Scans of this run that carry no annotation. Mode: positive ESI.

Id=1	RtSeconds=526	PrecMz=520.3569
No. | mz | INTENSITY
---: | ---: | ---:
1 | 172.1088 | 34.9
2 | 212.0131 | 34.9
3 | 240.0899 | 56.4
4 | 262.1145 | 47.7
5 | 274.1519 | 63.1
6 | 307.1096 | 75.9
7 | 308.1125 | 43.6
8 | 309.1174 | 34.9
9 | 363.1751 | 100.0
10 | 364.1769 | 63.6
11 | 371.3257 | 34.9
12 | 419.2428 | 48.7
13 | 475.2881 | 36.9
14 | 518.3489 | 55.4

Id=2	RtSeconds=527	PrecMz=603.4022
No. | mz | INTENSITY
---: | ---: | ---:
1 | 223.1413 | 35.9
2 | 247.1392 | 21.2
3 | 251.1419 | 17.4
4 | 274.1463 | 16.4
5 | 306.2191 | 19.3
6 | 325.2179 | 29.2
7 | 373.2050 | 18.9
8 | 389.2035 | 35.7
9 | 409.2697 | 24.1
10 | 431.2600 | 28.2
11 | 491.2791 | 26.6
12 | 543.3837 | 51.5
13 | 544.3777 | 19.7
14 | 603.4002 | 100.0

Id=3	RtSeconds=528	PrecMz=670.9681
No. | mz | INTENSITY
---: | ---: | ---:
1 | 117.0975 | 2.8
2 | 172.0995 | 2.8
3 | 196.1259 | 3.0
4 | 216.1729 | 3.0
5 | 231.1873 | 3.0
6 | 334.1985 | 3.2
7 | 343.2031 | 8.5
8 | 361.2162 | 7.6
9 | 389.2611 | 3.2
10 | 447.2867 | 4.3
11 | 505.3399 | 6.5
12 | 564.3940 | 2.9
13 | 611.4368 | 2.9
14 | 670.9644 | 100.0

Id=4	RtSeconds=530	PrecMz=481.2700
No. | mz | INTENSITY
---: | ---: | ---:
1 | 101.0609 | 4.8
2 | 159.0835 | 5.0
3 | 164.0712 | 5.1
4 | 172.1008 | 5.5
5 | 179.9947 | 6.3
6 | 193.0881 | 5.4
7 | 203.0598 | 4.8
8 | 206.2162 | 5.2
9 | 257.8539 | 5.8
10 | 277.2226 | 5.4
11 | 315.1931 | 5.1
12 | 419.2856 | 4.9
13 | 479.2486 | 9.9
14 | 481.2700 | 100.0

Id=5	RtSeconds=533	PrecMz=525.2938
No. | mz | INTENSITY
---: | ---: | ---:
1 | 85.1016 | 8.0
2 | 93.0698 | 8.8
3 | 176.1003 | 8.3
4 | 184.8873 | 12.3
5 | 193.0835 | 8.6
6 | 205.1606 | 10.0
7 | 236.1366 | 8.6
8 | 252.8817 | 9.5
9 | 276.2395 | 9.8
10 | 362.8348 | 8.9
11 | 522.6044 | 8.3
12 | 523.2917 | 8.1
13 | 523.5802 | 10.5
14 | 525.2944 | 100.0

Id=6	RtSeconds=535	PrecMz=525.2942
No. | mz | INTENSITY
---: | ---: | ---:
1 | 110.1080 | 6.8
2 | 145.1008 | 6.6
3 | 153.1397 | 9.6
4 | 158.0840 | 10.4
5 | 169.1611 | 6.5
6 | 172.0986 | 9.9
7 | 212.1000 | 9.1
8 | 246.1176 | 6.5
9 | 249.1652 | 6.6
10 | 271.1487 | 7.0
11 | 322.1847 | 6.9
12 | 522.5922 | 7.0
13 | 523.4894 | 10.9
14 | 525.2889 | 100.0

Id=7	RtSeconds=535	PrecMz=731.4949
No. | mz | INTENSITY
---: | ---: | ---:
1 | 133.0885 | 7.1
2 | 147.1239 | 7.0
3 | 172.1034 | 7.8
4 | 176.9919 | 11.7
5 | 195.0055 | 100.0
6 | 221.1280 | 7.4
7 | 254.1004 | 7.2
8 | 277.1685 | 8.3
9 | 283.1106 | 6.9
10 | 311.1802 | 8.0
11 | 537.4893 | 7.3
12 | 538.4867 | 12.3
13 | 671.4814 | 13.2
14 | 731.4918 | 22.5

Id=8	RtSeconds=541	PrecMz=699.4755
No. | mz | INTENSITY
---: | ---: | ---:
1 | 99.0828 | 4.3
2 | 184.8912 | 4.9
3 | 214.1493 | 3.5
4 | 254.0986 | 3.8
5 | 255.1249 | 3.5
6 | 346.7916 | 3.7
7 | 389.2622 | 5.3
8 | 505.3376 | 3.8
9 | 537.4962 | 3.4
10 | 621.4129 | 5.8
11 | 632.4643 | 3.4
12 | 692.1656 | 4.0
13 | 697.4158 | 3.4
14 | 699.4753 | 100.0

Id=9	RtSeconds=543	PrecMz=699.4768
No. | mz | INTENSITY
---: | ---: | ---:
1 | 162.9097 | 3.0
2 | 184.8904 | 5.5
3 | 254.1004 | 4.3
4 | 273.1657 | 3.2
5 | 296.9112 | 3.0
6 | 331.2045 | 3.6
7 | 337.1767 | 2.9
8 | 389.2528 | 3.0
9 | 447.2929 | 4.1
10 | 563.3928 | 3.3
11 | 564.3723 | 3.7
12 | 622.4214 | 3.0
13 | 691.0103 | 3.7
14 | 699.4734 | 100.0

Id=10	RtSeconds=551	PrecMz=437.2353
No. | mz | INTENSITY
---: | ---: | ---:
1 | 147.1174 | 9.6
2 | 158.0072 | 6.9
3 | 172.0984 | 6.4
4 | 174.0493 | 5.2
5 | 184.8867 | 8.5
6 | 191.9118 | 5.8
7 | 207.0959 | 5.2
8 | 220.1687 | 6.7
9 | 273.1425 | 6.7
10 | 275.2293 | 5.6
11 | 326.2469 | 5.4
12 | 367.3332 | 5.5
13 | 435.3087 | 9.7
14 | 437.2347 | 100.0

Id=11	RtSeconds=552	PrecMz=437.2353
No. | mz | INTENSITY
---: | ---: | ---:
1 | 80.9478 | 7.0
2 | 95.0855 | 9.1
3 | 112.0500 | 6.9
4 | 172.1003 | 10.0
5 | 184.8886 | 10.6
6 | 185.0785 | 7.4
7 | 270.2659 | 6.7
8 | 305.7932 | 6.6
9 | 320.3997 | 7.8
10 | 328.1421 | 7.8
11 | 378.2060 | 6.9
12 | 393.6655 | 7.8
13 | 434.3379 | 7.6
14 | 437.2337 | 100.0

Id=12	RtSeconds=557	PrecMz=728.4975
No. | mz | INTENSITY
---: | ---: | ---:
1 | 117.0940 | 3.9
2 | 184.0654 | 3.6
3 | 186.1153 | 3.4
4 | 187.9258 | 3.4
5 | 195.0037 | 12.3
6 | 300.2631 | 3.4
7 | 302.7068 | 3.4
8 | 389.2564 | 5.7
9 | 449.2919 | 3.4
10 | 505.3427 | 3.6
11 | 506.3327 | 6.1
12 | 537.4852 | 4.2
13 | 624.8632 | 3.5
14 | 728.4955 | 100.0

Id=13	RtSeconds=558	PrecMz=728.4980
No. | mz | INTENSITY
---: | ---: | ---:
1 | 117.0924 | 5.0
2 | 175.1349 | 4.0
3 | 195.0036 | 18.0
4 | 244.1830 | 3.9
5 | 306.1717 | 8.4
6 | 346.1653 | 4.7
7 | 389.2414 | 4.3
8 | 447.2955 | 4.5
9 | 537.4901 | 8.0
10 | 620.3287 | 4.1
11 | 649.4749 | 4.2
12 | 672.4380 | 10.3
13 | 720.3637 | 4.4
14 | 728.4952 | 100.0

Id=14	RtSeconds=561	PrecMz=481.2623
No. | mz | INTENSITY
---: | ---: | ---:
1 | 109.1026 | 4.5
2 | 153.1280 | 4.7
3 | 162.9036 | 4.4
4 | 172.0958 | 9.0
5 | 175.1419 | 4.5
6 | 179.0782 | 4.5
7 | 207.8775 | 5.4
8 | 251.1367 | 4.9
9 | 299.1415 | 4.3
10 | 348.0302 | 4.5
11 | 391.1686 | 4.9
12 | 433.3335 | 5.0
13 | 479.3586 | 4.6
14 | 481.2594 | 100.0

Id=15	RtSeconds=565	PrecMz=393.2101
No. | mz | INTENSITY
---: | ---: | ---:
1 | 95.0834 | 7.6
2 | 97.1011 | 9.0
3 | 131.1174 | 10.4
4 | 150.0564 | 8.3
5 | 158.0815 | 9.0
6 | 158.9781 | 7.4
7 | 184.8923 | 10.9
8 | 193.1549 | 7.4
9 | 209.1404 | 8.7
10 | 211.1922 | 7.4
11 | 212.1261 | 8.4
12 | 391.2803 | 8.3
13 | 391.3189 | 15.0
14 | 393.2093 | 100.0

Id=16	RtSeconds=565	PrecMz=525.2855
No. | mz | INTENSITY
---: | ---: | ---:
1 | 86.0955 | 8.5
2 | 97.1001 | 6.5
3 | 165.1652 | 6.4
4 | 172.0948 | 10.3
5 | 184.8859 | 9.4
6 | 190.8994 | 10.7
7 | 214.9264 | 6.3
8 | 255.9221 | 6.3
9 | 299.7605 | 6.3
10 | 426.2513 | 6.9
11 | 489.4488 | 6.6
12 | 507.4395 | 6.6
13 | 523.6056 | 7.9
14 | 525.2892 | 100.0

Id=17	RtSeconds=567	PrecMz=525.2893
No. | mz | INTENSITY
---: | ---: | ---:
1 | 111.1175 | 8.3
2 | 132.0752 | 9.5
3 | 184.8882 | 16.2
4 | 186.1155 | 8.0
5 | 210.0153 | 8.0
6 | 249.1108 | 8.3
7 | 254.0970 | 10.2
8 | 381.3227 | 9.5
9 | 383.6527 | 8.4
10 | 461.2044 | 8.3
11 | 507.4622 | 9.2
12 | 522.6008 | 8.8
13 | 523.2701 | 9.4
14 | 525.2892 | 100.0

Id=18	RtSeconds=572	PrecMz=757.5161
No. | mz | INTENSITY
---: | ---: | ---:
1 | 157.1189 | 4.7
2 | 196.0646 | 4.2
3 | 198.9812 | 4.6
4 | 200.1325 | 4.6
5 | 284.8115 | 7.9
6 | 350.2587 | 4.7
7 | 389.2456 | 8.3
8 | 431.2482 | 4.6
9 | 447.2958 | 7.3
10 | 649.4487 | 5.1
11 | 694.0908 | 4.3
12 | 698.0031 | 5.0
13 | 743.4813 | 6.2
14 | 757.5168 | 100.0

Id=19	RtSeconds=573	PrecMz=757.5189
No. | mz | INTENSITY
---: | ---: | ---:
1 | 92.0894 | 9.7
2 | 117.0895 | 13.2
3 | 131.0356 | 8.0
4 | 173.0934 | 9.1
5 | 177.1179 | 7.8
6 | 213.1062 | 8.5
7 | 233.1770 | 13.2
8 | 284.8156 | 17.3
9 | 303.1812 | 8.0
10 | 336.1700 | 9.2
11 | 367.1581 | 8.8
12 | 446.6909 | 8.3
13 | 563.3810 | 9.1
14 | 757.5160 | 100.0

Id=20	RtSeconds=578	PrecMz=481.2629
No. | mz | INTENSITY
---: | ---: | ---:
1 | 107.0546 | 4.7
2 | 119.0815 | 5.0
3 | 172.1001 | 8.6
4 | 186.1111 | 7.9
5 | 211.1417 | 4.2
6 | 246.9453 | 4.5
7 | 299.1685 | 4.8
8 | 315.2215 | 5.2
9 | 333.1836 | 4.2
10 | 395.2910 | 4.2
11 | 401.3809 | 4.4
12 | 478.2642 | 5.0
13 | 479.2374 | 6.9
14 | 481.2612 | 100.0

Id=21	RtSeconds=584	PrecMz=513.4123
No. | mz | INTENSITY
---: | ---: | ---:
1 | 95.0873 | 3.5
2 | 161.1334 | 3.4
3 | 180.1146 | 3.6
4 | 184.8810 | 3.3
5 | 186.1115 | 3.6
6 | 226.2089 | 3.4
7 | 256.2595 | 3.8
8 | 261.1834 | 3.6
9 | 283.2612 | 3.4
10 | 287.1250 | 3.4
11 | 305.2266 | 3.5
12 | 426.8018 | 3.4
13 | 437.8328 | 3.3
14 | 513.4108 | 100.0

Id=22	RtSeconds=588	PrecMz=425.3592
No. | mz | INTENSITY
---: | ---: | ---:
1 | 95.0853 | 5.5
2 | 107.0896 | 5.6
3 | 123.1152 | 7.2
4 | 137.1395 | 8.0
5 | 154.0937 | 6.0
6 | 191.8428 | 6.1
7 | 195.0971 | 6.2
8 | 223.1191 | 5.6
9 | 231.0478 | 5.8
10 | 235.2150 | 7.3
11 | 263.9953 | 6.4
12 | 295.3032 | 6.5
13 | 423.2445 | 9.7
14 | 425.3585 | 100.0

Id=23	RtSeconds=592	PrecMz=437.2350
No. | mz | INTENSITY
---: | ---: | ---:
1 | 95.0931 | 9.2
2 | 98.1234 | 6.5
3 | 109.1034 | 7.1
4 | 123.0844 | 6.4
5 | 133.1007 | 13.1
6 | 171.1037 | 6.5
7 | 172.0970 | 18.7
8 | 220.0684 | 6.5
9 | 284.8225 | 6.5
10 | 348.1600 | 7.0
11 | 393.1605 | 7.0
12 | 419.3837 | 12.2
13 | 435.2124 | 6.9
14 | 437.2350 | 100.0

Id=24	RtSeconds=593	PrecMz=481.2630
No. | mz | INTENSITY
---: | ---: | ---:
1 | 87.0425 | 7.0
2 | 97.1022 | 9.5
3 | 141.1326 | 5.8
4 | 149.1326 | 5.6
5 | 175.1130 | 5.9
6 | 186.9925 | 5.6
7 | 197.1309 | 5.7
8 | 254.1192 | 5.9
9 | 374.7421 | 6.7
10 | 418.9004 | 6.0
11 | 445.4125 | 7.1
12 | 478.7471 | 5.9
13 | 479.2629 | 10.4
14 | 481.2606 | 100.0

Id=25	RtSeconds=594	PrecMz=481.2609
No. | mz | INTENSITY
---: | ---: | ---:
1 | 109.1006 | 11.0
2 | 133.1007 | 6.4
3 | 172.0985 | 9.5
4 | 189.1653 | 6.7
5 | 193.1973 | 6.4
6 | 222.0546 | 6.5
7 | 254.0965 | 11.0
8 | 315.1975 | 5.8
9 | 322.1382 | 6.0
10 | 333.3513 | 7.2
11 | 417.4047 | 6.5
12 | 434.3957 | 6.0
13 | 441.3034 | 6.1
14 | 481.2608 | 100.0

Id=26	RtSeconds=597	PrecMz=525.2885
No. | mz | INTENSITY
---: | ---: | ---:
1 | 101.0713 | 11.4
2 | 123.0425 | 9.0
3 | 123.1167 | 10.3
4 | 190.9021 | 22.7
5 | 192.0081 | 8.2
6 | 198.9588 | 7.9
7 | 242.8674 | 8.2
8 | 295.0403 | 8.2
9 | 304.1093 | 8.7
10 | 305.1328 | 8.5
11 | 334.1536 | 8.2
12 | 352.1586 | 8.3
13 | 459.8094 | 14.1
14 | 525.2883 | 100.0

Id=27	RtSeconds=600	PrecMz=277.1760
No. | mz | INTENSITY
---: | ---: | ---:
1 | 87.0480 | 11.6
2 | 95.0465 | 8.5
3 | 105.0707 | 8.2
4 | 112.0759 | 11.1
5 | 114.0958 | 10.2
6 | 121.0673 | 10.0
7 | 145.0175 | 10.0
8 | 149.0231 | 100.0
9 | 161.1282 | 9.7
10 | 172.0953 | 23.0
11 | 183.1685 | 9.4
12 | 187.0929 | 9.1
13 | 201.0454 | 18.1
14 | 255.0610 | 8.4

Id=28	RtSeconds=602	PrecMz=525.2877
No. | mz | INTENSITY
---: | ---: | ---:
1 | 80.0470 | 9.5
2 | 98.0348 | 7.8
3 | 163.1456 | 8.0
4 | 177.0905 | 9.2
5 | 188.0322 | 7.8
6 | 190.9005 | 9.6
7 | 299.1930 | 7.2
8 | 312.9146 | 7.5
9 | 321.3393 | 7.1
10 | 413.2360 | 8.5
11 | 414.3115 | 7.4
12 | 434.1905 | 7.2
13 | 463.3541 | 7.4
14 | 525.2875 | 100.0

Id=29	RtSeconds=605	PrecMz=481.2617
No. | mz | INTENSITY
---: | ---: | ---:
1 | 95.0844 | 7.3
2 | 109.1047 | 7.0
3 | 123.0822 | 8.1
4 | 163.1482 | 8.3
5 | 172.1055 | 6.7
6 | 253.2644 | 7.7
7 | 254.1018 | 8.3
8 | 267.0694 | 6.3
9 | 310.2690 | 7.6
10 | 392.1718 | 6.5
11 | 413.3048 | 9.0
12 | 479.2437 | 12.5
13 | 479.2921 | 6.8
14 | 481.2618 | 100.0

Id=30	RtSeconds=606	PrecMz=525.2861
No. | mz | INTENSITY
---: | ---: | ---:
1 | 95.0931 | 12.8
2 | 111.1134 | 12.0
3 | 116.0685 | 12.2
4 | 123.1201 | 12.7
5 | 151.1410 | 10.7
6 | 172.0886 | 10.9
7 | 190.9008 | 23.4
8 | 199.1103 | 10.7
9 | 253.1695 | 11.3
10 | 373.3773 | 10.9
11 | 505.4671 | 12.8
12 | 521.9141 | 11.2
13 | 522.2698 | 11.0
14 | 525.2870 | 100.0

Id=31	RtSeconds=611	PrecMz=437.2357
No. | mz | INTENSITY
---: | ---: | ---:
1 | 96.1020 | 10.6
2 | 111.1211 | 11.2
3 | 113.0962 | 10.6
4 | 123.1177 | 10.3
5 | 158.0826 | 9.0
6 | 172.0947 | 9.0
7 | 186.1140 | 14.8
8 | 193.1976 | 9.3
9 | 267.1056 | 12.8
10 | 303.1263 | 9.6
11 | 375.3511 | 10.3
12 | 394.1630 | 11.3
13 | 430.0447 | 10.5
14 | 437.2362 | 100.0

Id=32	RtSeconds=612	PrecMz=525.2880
No. | mz | INTENSITY
---: | ---: | ---:
1 | 93.0823 | 8.1
2 | 150.0982 | 7.3
3 | 172.0943 | 8.2
4 | 183.1044 | 7.7
5 | 190.1045 | 7.7
6 | 190.8987 | 12.2
7 | 352.2227 | 7.9
8 | 361.2219 | 7.7
9 | 361.2785 | 7.9
10 | 421.1949 | 8.6
11 | 429.7314 | 8.0
12 | 466.7287 | 7.8
13 | 487.4556 | 7.5
14 | 525.2885 | 100.0

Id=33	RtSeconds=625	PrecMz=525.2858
No. | mz | INTENSITY
---: | ---: | ---:
1 | 109.0985 | 9.8
2 | 126.0953 | 8.3
3 | 137.0140 | 9.0
4 | 165.0606 | 9.0
5 | 172.0958 | 9.1
6 | 175.0026 | 8.4
7 | 190.9163 | 8.3
8 | 245.2338 | 7.8
9 | 357.1563 | 8.5
10 | 457.1665 | 8.8
11 | 459.3801 | 8.3
12 | 481.3342 | 12.0
13 | 520.3727 | 9.1
14 | 525.2853 | 100.0

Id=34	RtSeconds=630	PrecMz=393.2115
No. | mz | INTENSITY
---: | ---: | ---:
1 | 87.0499 | 13.6
2 | 87.0722 | 14.3
3 | 95.0854 | 14.1
4 | 149.0256 | 22.5
5 | 152.1040 | 12.0
6 | 158.0789 | 15.8
7 | 165.1755 | 11.3
8 | 173.0996 | 10.9
9 | 198.1186 | 10.9
10 | 207.1273 | 11.6
11 | 215.1801 | 12.7
12 | 313.1855 | 12.1
13 | 391.2204 | 13.0
14 | 393.2070 | 100.0

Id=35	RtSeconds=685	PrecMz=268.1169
No. | mz | INTENSITY
---: | ---: | ---:
1 | 85.0551 | 9.1
2 | 86.0719 | 9.3
3 | 87.0447 | 24.0
4 | 98.0588 | 9.6
5 | 101.0601 | 100.0
6 | 102.0637 | 9.1
7 | 120.9812 | 10.6
8 | 170.9964 | 9.8
9 | 172.0984 | 22.0
10 | 173.1027 | 9.8
11 | 186.1158 | 33.9
12 | 187.1156 | 19.8
13 | 187.1380 | 10.2
14 | 225.1485 | 11.7

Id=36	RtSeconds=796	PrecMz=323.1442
No. | mz | INTENSITY
---: | ---: | ---:
1 | 87.0416 | 25.9
2 | 114.0465 | 14.5
3 | 153.9844 | 14.1
4 | 172.0941 | 54.8
5 | 173.0977 | 17.7
6 | 210.8806 | 17.3
7 | 220.8658 | 18.1
8 | 238.8792 | 17.9
9 | 251.1235 | 14.1
10 | 254.0978 | 21.4
11 | 260.0029 | 20.8
12 | 278.0168 | 16.7
13 | 308.0290 | 22.0
14 | 323.1466 | 100.0

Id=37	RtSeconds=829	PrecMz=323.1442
No. | mz | INTENSITY
---: | ---: | ---:
1 | 81.0725 | 20.8
2 | 87.0400 | 24.8
3 | 150.0995 | 15.5
4 | 172.0932 | 100.0
5 | 173.0977 | 21.8
6 | 183.0143 | 16.7
7 | 210.8793 | 18.1
8 | 243.8811 | 28.7
9 | 251.1225 | 20.0
10 | 254.0979 | 24.0
11 | 260.0122 | 16.9
12 | 261.8956 | 16.1
13 | 308.0299 | 19.8
14 | 323.1450 | 74.8

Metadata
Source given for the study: environmental samples
Instrument: maXis
Preparation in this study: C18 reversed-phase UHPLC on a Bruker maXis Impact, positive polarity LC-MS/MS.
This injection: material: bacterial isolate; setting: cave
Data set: Cave Bacteria Metabolic Profiling
Tags: Cave Bacteria
